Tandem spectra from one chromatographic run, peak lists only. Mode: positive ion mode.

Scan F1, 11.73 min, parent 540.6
Ion m/z;relative abundance
538.6;100
540.6;32
122.9;28
358.6;26
90.8;25
473.6;24
384.5;23
134.8;23
180.8;23
273.6;23
470.6;22
226.6;21
503.5;21
398.9;20
216.8;20
540.4;20
291.8;19
132.8;19

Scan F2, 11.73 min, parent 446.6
Ion m/z;relative abundance
446.6;100
444.6;52
444.7;43
158.7;36
376.7;35
444.6;35
90.8;34
232.8;34
263.7;31
444.5;31
344.6;31
86.1;30
103.1;30
178.7;30
274.2;30
380.6;30
443.7;30
195.5;29

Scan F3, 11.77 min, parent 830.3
Ion m/z;relative abundance
830.3;100
183.8;45
226.6;37
167.8;28
828.4;26
209.1;26
420.2;25
236.7;25
362.4;25
382.6;25
533.5;25
825.0;24
625.5;24
184.8;21
644.5;21
809.3;21
350.7;20
421.4;20

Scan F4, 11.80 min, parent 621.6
Ion m/z;relative abundance
621.6;100
337.8;57
226.6;48
338.8;40
311.8;36
617.5;35
216.6;34
310.8;34
618.6;34
619.4;30
334.8;29
556.6;28
618.4;27
150.9;26
416.1;26
217.8;25
393.5;25
588.5;25

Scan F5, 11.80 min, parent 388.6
Ion m/z;relative abundance
388.6;100
388.6;48
194.8;46
272.3;40
295.9;37
284.7;36
318.7;33
178.7;32
121.8;32
386.6;28
264.7;28
330.7;26
204.9;23
292.0;23
296.3;23
247.8;22
338.3;21
122.8;20

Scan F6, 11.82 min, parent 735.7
Ion m/z;relative abundance
226.6;100
732.4;61
430.2;54
335.3;50
732.3;43
234.8;35
731.3;34
183.8;32
134.8;31
106.9;30
408.6;30
701.8;30
431.8;29
422.2;29
612.4;28
666.3;28
227.6;27
324.5;27

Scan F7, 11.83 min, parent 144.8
Ion m/z;relative abundance
121.8;100
103.8;98
131.8;80
123.8;56
131.9;39
103.6;34
118.2;33
56.1;30
125.0;30
144.8;29
46.3;27
133.7;19
132.7;17
122.8;6
85.8;5
106.9;5
88.4;4

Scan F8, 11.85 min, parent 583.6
Ion m/z;relative abundance
310.8;100
282.8;52
106.9;30
158.7;30
580.4;28
581.5;17
284.8;17
540.6;17
311.8;16
362.3;16
122.9;16
346.8;16
72.8;15
243.6;15
96.9;15
514.7;15
106.8;14
512.6;14

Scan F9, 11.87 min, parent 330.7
Ion m/z;relative abundance
330.7;100
261.8;42
55.7;35
262.7;34
142.8;32
327.7;32
169.3;30
172.6;28
328.7;28
165.8;27
112.6;5
241.9;5

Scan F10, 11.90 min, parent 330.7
Ion m/z;relative abundance
330.7;100
118.9;37
247.7;37
111.2;32
204.8;25
236.8;25
253.6;23
330.3;14
238.7;9

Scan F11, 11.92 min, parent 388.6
Ion m/z;relative abundance
388.6;100
178.7;31
155.2;28
161.2;28
208.8;22
250.8;22
370.6;22
386.6;21
260.8;20
318.7;20
333.0;20
386.7;19
314.7;18
197.1;18
147.8;17
229.5;17
340.6;17
295.8;15

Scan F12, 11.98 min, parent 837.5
Ion m/z;relative abundance
362.3;100
226.6;60
430.2;60
832.3;25
833.3;24
498.1;17
830.3;13
633.9;12
243.3;10
834.3;10
837.4;10
183.8;10
430.0;9
831.3;9
56.4;9
294.5;9
567.4;8
623.8;8

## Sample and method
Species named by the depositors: Bryozoans and Tunicates
Acquired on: maXis
Preparation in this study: Extracted with ethyl acetate and methanol; UPLC-MS/MS on a Bruker maXis qTOF.
Study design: Benthic interaction samples (mostly bryozoans and tunicates) were collected from ARMS plates in Moorea.
Extract: ethyl acetate and methanol
Method: UPLC-MS/MS qTOF maXis
Setting: ARMS plates, Moorea, Pacific Ocean
Study: Moorea Interactions 2014 UPLC-MS/MS qTOF Maxis
